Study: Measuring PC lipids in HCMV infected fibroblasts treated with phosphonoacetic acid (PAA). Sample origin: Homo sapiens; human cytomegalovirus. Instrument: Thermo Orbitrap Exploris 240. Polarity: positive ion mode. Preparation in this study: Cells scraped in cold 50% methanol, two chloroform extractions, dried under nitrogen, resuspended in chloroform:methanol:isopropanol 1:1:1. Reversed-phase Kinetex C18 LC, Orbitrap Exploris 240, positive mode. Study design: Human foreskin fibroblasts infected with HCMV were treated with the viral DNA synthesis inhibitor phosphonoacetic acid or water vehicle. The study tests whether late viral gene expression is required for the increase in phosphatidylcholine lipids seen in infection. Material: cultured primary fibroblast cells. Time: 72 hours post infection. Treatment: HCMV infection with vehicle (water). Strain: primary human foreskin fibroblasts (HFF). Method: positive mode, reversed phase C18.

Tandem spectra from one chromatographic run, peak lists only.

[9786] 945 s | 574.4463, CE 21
mass/charge  relative abundance
242.875  942
176.914  897
151.758  898
135.226  1000
125.323  984
112.686  930
112.075  984
108.358  998

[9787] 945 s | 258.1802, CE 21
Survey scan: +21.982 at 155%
mass/charge  relative abundance
258.179  1000
226.217  33
196.005  80
134.124  31
99.890  34
63.959  32

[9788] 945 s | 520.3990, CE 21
mass/charge  relative abundance
495.286  619
336.101  507
120.996  488
111.037  609
109.131  466
102.128  1000
89.924  531
86.980  544
64.978  614

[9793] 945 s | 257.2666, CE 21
mass/charge  relative abundance
257.267  1000
206.957  8
196.005  9
195.013  29

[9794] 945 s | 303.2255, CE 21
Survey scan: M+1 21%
mass/charge  relative abundance
102.128  1000
88.112  148
59.912  89

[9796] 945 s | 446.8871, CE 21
mass/charge  relative abundance
409.024  233
183.216  278
174.938  1000
167.883  248
149.023  491
65.037  273

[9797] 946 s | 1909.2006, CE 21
mass/charge  relative abundance
1906.055  1000
1396.833  995
1224.580  923
465.746  893
462.719  854
404.669  883
251.705  923
231.391  824
183.786  856
171.955  918
156.273  911

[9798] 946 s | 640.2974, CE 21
mass/charge  relative abundance
361.348  144
258.974  143
215.261  156
181.898  147
103.131  198
102.128  1000

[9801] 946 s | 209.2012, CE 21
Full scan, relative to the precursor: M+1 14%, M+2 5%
mass/charge  relative abundance
209.201  1000
167.034  6
149.023  39

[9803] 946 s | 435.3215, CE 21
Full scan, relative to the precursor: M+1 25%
mass/charge  relative abundance
435.326  1000
335.165  297
212.789  251
146.003  279
98.959  267

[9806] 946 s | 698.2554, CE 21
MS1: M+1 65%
mass/charge  relative abundance
698.257  1000
387.652  302
295.103  688
254.206  382
239.094  448
225.042  391
221.084  629
168.912  268
105.004  311
102.128  405

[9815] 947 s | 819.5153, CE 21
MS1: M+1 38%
mass/charge  relative abundance
534.201  515
456.994  522
429.243  494
204.213  521
160.198  492
156.175  1000
90.009  610

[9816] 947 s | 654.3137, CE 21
mass/charge  relative abundance
535.326  197
182.017  191
92.979  198
88.112  1000
68.971  220

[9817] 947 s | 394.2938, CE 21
mass/charge  relative abundance
352.337  344
319.259  356
209.117  1000
149.946  312
64.977  533
59.896  347

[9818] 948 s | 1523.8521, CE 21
mass/charge  relative abundance
1502.963  1000
1291.094  923
1173.640  860
795.794  832
792.539  833
703.374  816
694.431  911
681.416  864
455.525  922
431.838  811
372.923  853
366.840  827
288.193  769
278.020  846

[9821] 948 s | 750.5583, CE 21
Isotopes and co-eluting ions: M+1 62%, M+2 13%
mass/charge  relative abundance
750.558  573
88.112  1000

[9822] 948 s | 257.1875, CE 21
mass/charge  relative abundance
257.188  1000
220.115  9
196.005  14
195.012  37
88.076  10
83.002  10
78.039  8

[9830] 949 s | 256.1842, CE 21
mass/charge  relative abundance
256.184  1000
194.009  49
125.107  7

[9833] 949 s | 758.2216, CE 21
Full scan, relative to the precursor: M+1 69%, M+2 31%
mass/charge  relative abundance
758.221  1000
503.107  98
429.089  120
415.035  140
376.146  24
359.029  92
355.070  95
344.976  26
341.018  51
321.266  24
307.292  27
299.062  255
295.102  33
281.051  141
270.869  26
239.095  60
221.085  45
184.073  45
164.100  24
149.045  68

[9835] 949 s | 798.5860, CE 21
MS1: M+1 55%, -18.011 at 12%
mass/charge  relative abundance
695.617  915
534.153  877
292.829  1000
112.908  932
93.891  907

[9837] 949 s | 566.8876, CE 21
mass/charge  relative abundance
430.914  607
389.215  359
337.755  374
328.341  927
311.314  534
310.331  567
310.310  769
309.326  360
300.309  786
299.306  479
283.282  893
282.280  504
258.061  382
221.978  326
158.964  1000
158.957  348
121.856  369
64.977  302

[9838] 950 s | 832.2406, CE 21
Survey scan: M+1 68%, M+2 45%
mass/charge  relative abundance
832.239  1000
744.079  68
619.150  69
553.144  77
415.038  143
355.070  760
329.698  64
314.767  65
299.063  160
281.050  79
239.095  96
221.084  75
203.989  59
187.101  64
185.971  62
170.154  117
116.914  70

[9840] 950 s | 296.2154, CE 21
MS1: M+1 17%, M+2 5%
mass/charge  relative abundance
296.215  1000
207.186  438
125.107  223

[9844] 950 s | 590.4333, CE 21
mass/charge  relative abundance
590.431  244
446.046  155
285.349  153
230.796  137
129.007  120
111.872  149
102.128  1000
84.073  121
77.025  127
71.895  143
65.030  143

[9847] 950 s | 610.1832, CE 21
mass/charge  relative abundance
610.184  1000
537.537  190
505.412  114
436.048  110
355.069  787
298.954  98
185.868  95
74.052  89
73.909  86

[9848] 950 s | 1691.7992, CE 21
mass/charge  relative abundance
1278.684  901
456.319  1000
348.779  918
181.956  966
181.703  924
174.326  922
169.822  906
151.610  792

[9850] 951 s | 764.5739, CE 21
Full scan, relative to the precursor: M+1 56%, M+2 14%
mass/charge  relative abundance
764.574  354
102.128  1000

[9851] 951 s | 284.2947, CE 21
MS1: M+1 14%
mass/charge  relative abundance
284.295  1000
284.056  10

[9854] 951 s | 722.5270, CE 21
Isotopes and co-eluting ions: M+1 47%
mass/charge  relative abundance
722.527  1000
664.459  39
663.452  289
607.391  325
551.328  235
495.266  96
274.092  24
142.024  22

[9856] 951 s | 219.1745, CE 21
mass/charge  relative abundance
219.174  1000
150.137  19
142.995  18
122.070  18
106.098  16
88.008  20
73.035  17
